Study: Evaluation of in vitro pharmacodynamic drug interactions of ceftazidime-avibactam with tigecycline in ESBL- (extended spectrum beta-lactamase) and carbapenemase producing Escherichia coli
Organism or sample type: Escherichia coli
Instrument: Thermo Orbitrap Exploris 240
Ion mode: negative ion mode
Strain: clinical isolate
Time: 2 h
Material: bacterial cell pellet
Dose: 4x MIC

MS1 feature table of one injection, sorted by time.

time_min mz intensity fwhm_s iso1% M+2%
0.71 435.3847 4.2e5 4 - -
0.71 551.5407 3.7e5 2 - -
0.72 83.0251 2.3e6 7 - -
0.72 389.2914 2.1e6 4 30 -
0.72 372.3124 2.0e6 4 - -
0.72 489.2777 1.8e6 6 40 -
0.72 415.3071 1.5e6 4 - -
0.72 247.1705 1.3e6 4 - -
0.72 408.2062 1.1e6 3 - -
0.72 253.1811 8.1e5 3 - -
0.72 359.2808 8.1e5 3 - -
0.72 263.1655 7.8e5 3 - -
0.72 389.2327 7.1e5 3 - -
0.72 132.8680 7.0e5 7 - -
0.72 429.3225 6.9e5 3 - -
0.72 387.2760 6.3e5 4 - -
0.72 226.1814 5.4e5 2 - -
0.72 329.2337 4.9e5 3 - -
0.72 509.4940 4.4e5 5 - -
0.73 208.0980 2.0e6 2 - -
0.73 379.3587 1.8e6 5 - -
0.73 417.2514 1.7e6 3 - -
0.73 320.1619 1.6e6 3 - -
0.73 246.1501 1.5e6 4 - -
0.73 298.1661 1.2e6 2 - -
0.73 317.2698 1.0e6 4 - -
0.73 301.2751 9.9e5 3 - -
0.73 273.1498 8.4e5 4 - -
0.73 388.2248 8.3e5 4 - -
0.73 438.2443 7.7e5 3 - -
0.73 415.3432 7.1e5 4 - -
0.73 253.1446 6.7e5 3 - -
0.73 373.2602 6.5e5 3 - -
0.73 784.6567 6.5e5 3 - -
0.73 266.1400 5.9e5 3 - -
0.73 276.1969 5.8e5 2 - -
0.74 395.3900 2.3e6 6 23 -
0.74 435.2254 2.1e6 3 - -
0.74 240.0594 2.0e6 3 - -
0.74 235.1340 1.9e6 4 - -
0.74 465.4315 1.7e6 5 - -
0.74 297.0471 1.7e6 2 - -
0.74 116.9286 1.6e6 4 - -
0.74 463.3465 1.5e6 2 - -
0.74 437.2411 1.5e6 4 - -
0.74 543.4653 1.4e6 5 - -
0.74 847.8223 1.2e6 2 56 -
0.74 742.6104 1.1e6 3 - -
0.74 262.1813 1.1e6 4 - -
0.74 333.2649 1.0e6 3 - -
0.74 301.2173 8.9e5 6 - -
0.74 91.0221 7.8e5 6 - -
0.74 481.4266 6.2e5 6 - -
0.74 437.4003 4.9e5 5 - -
0.74 491.3410 4.5e5 2 - -
0.75 281.2124 2.2e6 4 - -
0.75 167.1443 2.2e6 2 - -
0.75 453.3953 1.7e6 2 - -
0.75 686.5470 1.5e6 4 - -
0.75 395.3535 1.4e6 4 - -
0.75 848.5333 1.3e6 2 38 -
0.75 404.2936 9.9e5 3 - -
0.75 404.2199 8.4e5 4 - -
0.75 225.1497 8.3e5 3 - -
0.75 425.4004 7.8e5 3 - -
0.75 479.4474 7.1e5 4 - -
0.75 409.3328 6.5e5 2 - -
0.75 219.1029 6.4e5 2 - -
0.75 425.3642 5.5e5 5 - -
0.76 317.1398 1.9e6 2 - -
0.76 403.2894 1.9e6 2 - -
0.76 389.2737 1.3e6 3 - -
0.76 70.8166 7.9e5 4 - -
0.77 283.2780 1.1e6 4 - -
0.77 191.1079 9.1e5 4 - -
0.78 323.1688 2.3e6 3 - -
0.78 249.1497 2.1e6 6 - -
0.78 513.3102 1.6e6 3 - -
0.78 686.4198 1.0e6 4 - -
0.78 329.2700 8.6e5 5 - -
0.78 383.3537 7.7e5 6 - -
0.78 557.3359 7.3e5 5 - -
0.79 565.5196 2.2e6 4 - -
0.79 485.2796 1.8e6 3 - -
0.79 63.8086 1.7e6 3 - -
0.79 313.3025 1.1e6 4 - -
0.79 341.3065 1.1e6 4 - -
0.79 595.5665 8.3e5 4 - -
0.80 171.1028 2.3e6 2 - -
0.80 355.3223 1.6e6 4 - -
0.80 179.1078 1.6e6 5 - -
0.80 206.1186 1.6e6 2 - -
0.80 70.8167 1.3e6 2 - -
0.80 523.4732 1.0e6 2 - -
0.80 371.2808 6.7e5 9 - -
0.80 355.2859 6.3e5 6 - -
0.80 369.3012 5.9e5 8 - -
0.81 201.0139 2.2e6 2 - -
0.81 483.4419 1.2e6 3 - -
0.81 197.1184 8.9e5 6 - -
